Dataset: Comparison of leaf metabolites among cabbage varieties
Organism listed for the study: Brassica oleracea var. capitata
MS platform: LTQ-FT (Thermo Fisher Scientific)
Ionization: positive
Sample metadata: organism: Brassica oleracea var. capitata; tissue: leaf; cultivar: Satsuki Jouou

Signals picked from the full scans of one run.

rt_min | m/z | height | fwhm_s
37.58 | 811.903 | 1.4e4 | 33
37.58 | 835.519 | 1.3e4 | 22
37.58 | 851.548 | 9.3e3 | 9
37.61 | 1124.723 | 1.1e4 | 46
37.61 | 810.955 | 9.8e3 | 53
37.61 | 694.451 | 9.2e3 | 18
37.61 | 378.017 | 7.8e3 | 52
37.64 | 1118.764 | 1.1e4 | 41
37.64 | 834.505 | 7.0e3 | 16
37.67 | 541.281 | 3.3e4 | 51
37.67 | 249.206 | 2.0e4 | 23
37.67 | 143.118 | 8.6e3 | 31
37.70 | 449.266 | 2.2e4 | 35
37.73 | 812.414 | 9.7e3 | 13
37.73 | 1119.794 | 8.4e3 | 13
37.76 | 609.270 | 5.4e4 | 223
37.76 | 833.518 | 3.7e4 | 259
37.76 | 249.206 | 2.4e4 | 54
37.76 | 610.296 | 1.4e4 | 13
37.76 | 726.378 | 1.0e4 | 20
37.79 | 551.853 | 2.4e4 | 93
37.79 | 254.089 | 1.1e4 | 13
37.79 | 391.284 | 8.1e3 | 20
37.82 | 266.232 | 4.2e4 | 9
37.82 | 493.117 | 1.3e4 | 59
37.82 | 198.185 | 1.1e4 | 34
37.82 | 608.267 | 8.4e3 | 13
37.85 | 463.130 | 1.4e4 | 71
37.85 | 640.286 | 1.1e4 | 33
37.88 | 1125.606 | 8.8e3 | 29
37.94 | 254.089 | 1.2e4 | 39
37.94 | 1150.613 | 1.1e4 | 18
37.94 | 728.366 | 1.1e4 | 44
37.94 | 851.548 | 1.1e4 | 20
37.97 | 308.000 | 2.0e4 | 24
37.97 | 599.409 | 1.7e4 | 17
37.97 | 376.021 | 1.1e4 | 43
38.01 | 381.035 | 3.5e4 | 37
38.01 | 697.480 | 1.0e4 | 11
38.01 | 1134.741 | 8.4e3 | 22
38.04 | 309.997 | 2.3e4 | 39
38.07 | 382.029 | 2.8e4 | 7
38.07 | 378.018 | 7.6e3 | 24
38.10 | 679.390 | 2.9e4 | 11
38.10 | 308.000 | 2.4e4 | 13
38.10 | 545.943 | 1.2e4 | 70
38.10 | 707.432 | 9.4e3 | 66
38.13 | 609.291 | 4.7e4 | 43
38.13 | 345.282 | 1.1e4 | 11
38.16 | 696.416 | 2.7e4 | 11
38.16 | 266.228 | 8.1e3 | 100
38.16 | 707.482 | 7.0e3 | 18
38.19 | 551.351 | 3.5e4 | 31
38.19 | 541.614 | 1.7e4 | 13
38.19 | 338.341 | 1.7e4 | 18
38.19 | 726.345 | 1.1e4 | 24
38.19 | 811.876 | 9.5e3 | 24
38.19 | 709.467 | 8.3e3 | 17
38.19 | 709.447 | 7.9e3 | 64
38.22 | 540.927 | 1.2e4 | 81
38.22 | 727.330 | 9.1e3 | 55
38.25 | 224.185 | 1.1e4 | 20
38.25 | 810.453 | 9.8e3 | 17
38.28 | 609.236 | 9.7e3 | 95
38.31 | 382.029 | 2.6e4 | 24
38.31 | 1118.647 | 2.1e4 | 371
38.31 | 1104.705 | 1.2e4 | 30
38.31 | 223.561 | 1.0e4 | 20
38.31 | 834.408 | 8.3e3 | 30
38.35 | 376.043 | 5.8e4 | 37
38.35 | 811.919 | 3.6e4 | 196
38.35 | 810.956 | 7.9e3 | 19
38.38 | 834.521 | 2.1e4 | 161
38.41 | 540.622 | 7.1e3 | 26
38.44 | 610.306 | 1.3e4 | 130
38.44 | 1101.765 | 1.0e4 | 48
38.47 | 308.000 | 2.7e4 | 26
38.47 | 315.093 | 1.2e4 | 39
38.47 | 857.518 | 1.1e4 | 30
38.50 | 540.938 | 9.3e3 | 21
38.56 | 843.454 | 1.1e4 | 15
38.59 | 1123.749 | 7.6e3 | 32
38.63 | 640.286 | 9.4e3 | 21
38.66 | 381.035 | 3.3e4 | 24
38.66 | 235.185 | 9.3e3 | 39
38.66 | 381.026 | 8.1e3 | 28
38.72 | 343.266 | 1.2e4 | 71
38.72 | 546.278 | 1.1e4 | 13
38.72 | 833.500 | 8.9e3 | 32
38.75 | 327.271 | 1.2e4 | 9
38.78 | 551.351 | 4.1e4 | 13
38.78 | 338.341 | 2.0e4 | 28
38.78 | 1124.724 | 1.2e4 | 19
38.78 | 376.021 | 8.9e3 | 37
38.78 | 811.878 | 8.3e3 | 45
38.78 | 810.955 | 8.2e3 | 11
38.81 | 818.914 | 2.1e4 | 43
38.81 | 309.997 | 2.0e4 | 24
38.81 | 480.157 | 1.1e4 | 17
38.84 | 266.232 | 3.8e4 | 9
38.84 | 1495.745 | 1.6e4 | 71
38.84 | 540.603 | 1.4e4 | 34
38.84 | 609.313 | 7.1e3 | 13
38.87 | 478.292 | 4.7e4 | 9
38.87 | 380.037 | 2.1e4 | 11
38.87 | 850.544 | 1.8e4 | 136
38.87 | 836.537 | 1.3e4 | 24
38.87 | 810.454 | 1.1e4 | 32
38.90 | 541.615 | 9.4e3 | 9
38.90 | 1118.794 | 6.6e3 | 37
38.94 | 309.997 | 1.9e4 | 11
38.97 | 595.471 | 1.3e4 | 32
38.97 | 540.928 | 1.3e4 | 32
38.97 | 235.173 | 9.9e3 | 127
38.97 | 611.262 | 9.7e3 | 49
39.00 | 694.452 | 1.5e4 | 34
39.00 | 1134.744 | 1.2e4 | 13
39.00 | 236.177 | 8.6e3 | 24
39.03 | 338.341 | 2.4e4 | 15
39.03 | 780.554 | 1.4e4 | 81
39.03 | 612.288 | 7.8e3 | 19
39.03 | 1218.770 | 7.5e3 | 11
39.06 | 781.558 | 1.2e4 | 9
39.06 | 758.570 | 1.2e4 | 49
39.06 | 810.955 | 9.1e3 | 15
39.06 | 727.327 | 8.8e3 | 9
39.06 | 324.207 | 7.2e3 | 34
39.12 | 376.043 | 5.7e4 | 17
39.12 | 266.232 | 4.6e4 | 37
39.12 | 308.000 | 2.1e4 | 13
39.12 | 198.185 | 1.1e4 | 31
39.15 | 338.341 | 2.7e4 | 15
39.15 | 249.206 | 1.9e4 | 9
39.15 | 224.185 | 1.2e4 | 41
39.15 | 480.157 | 1.0e4 | 15
39.15 | 376.022 | 1.0e4 | 44
39.15 | 640.286 | 9.5e3 | 23
39.15 | 540.622 | 7.4e3 | 22
39.19 | 540.604 | 1.9e4 | 36
39.19 | 315.093 | 1.3e4 | 73
39.19 | 726.389 | 7.9e3 | 31
39.22 | 551.351 | 3.9e4 | 60
39.22 | 309.997 | 2.0e4 | 29
39.22 | 1123.536 | 7.8e3 | 11
39.25 | 469.353 | 5.9e4 | 42
39.25 | 696.468 | 1.2e4 | 7
39.25 | 728.366 | 1.1e4 | 78
39.25 | 852.562 | 1.0e4 | 20
39.25 | 377.047 | 1.0e4 | 22
39.25 | 1101.765 | 9.7e3 | 53
39.25 | 710.473 | 9.4e3 | 35
39.25 | 843.456 | 7.0e3 | 11
39.28 | 463.130 | 1.4e4 | 41
39.28 | 378.049 | 8.0e3 | 67
39.31 | 249.206 | 1.7e4 | 13
39.31 | 345.282 | 1.4e4 | 35
39.31 | 707.481 | 9.2e3 | 17
39.31 | 235.185 | 8.9e3 | 26
39.34 | 223.555 | 1.1e4 | 15
39.34 | 778.539 | 7.9e3 | 7
39.37 | 380.037 | 1.9e4 | 18
39.37 | 339.344 | 1.3e4 | 20
39.37 | 223.557 | 1.0e4 | 18
39.37 | 239.212 | 6.7e3 | 17
39.40 | 338.341 | 3.2e4 | 7
39.40 | 382.029 | 2.9e4 | 13
39.40 | 377.032 | 1.7e4 | 249
39.40 | 545.944 | 1.2e4 | 35
39.40 | 552.355 | 1.1e4 | 18
39.46 | 541.281 | 3.8e4 | 72
39.46 | 811.903 | 1.4e4 | 14
39.49 | 812.419 | 1.2e4 | 69
39.49 | 836.537 | 1.2e4 | 24
39.52 | 266.232 | 4.0e4 | 25
39.52 | 851.547 | 9.7e3 | 25
39.55 | 478.278 | 1.1e4 | 7
39.58 | 449.266 | 2.7e4 | 22
39.58 | 249.206 | 2.0e4 | 32
39.58 | 379.044 | 1.4e4 | 11
39.58 | 612.289 | 8.7e3 | 20
39.61 | 377.046 | 9.2e3 | 11
39.61 | 628.194 | 8.7e3 | 14
39.61 | 1125.622 | 7.2e3 | 16
39.64 | 382.029 | 2.4e4 | 7
39.64 | 833.473 | 1.1e4 | 69
39.64 | 608.267 | 9.1e3 | 11
39.67 | 327.271 | 1.4e4 | 73
39.67 | 1118.764 | 1.4e4 | 141
39.67 | 1104.704 | 1.2e4 | 29
39.67 | 469.339 | 7.4e3 | 43
39.70 | 380.037 | 2.0e4 | 25
39.70 | 554.176 | 1.7e4 | 62
39.70 | 345.282 | 8.1e3 | 36
39.73 | 629.381 | 7.1e3 | 21
39.76 | 469.353 | 6.0e4 | 101
39.76 | 811.401 | 2.9e4 | 16
39.76 | 389.112 | 2.0e4 | 32
39.76 | 1101.618 | 1.8e4 | 136
39.76 | 1124.723 | 1.5e4 | 34
39.79 | 1101.735 | 1.3e4 | 11
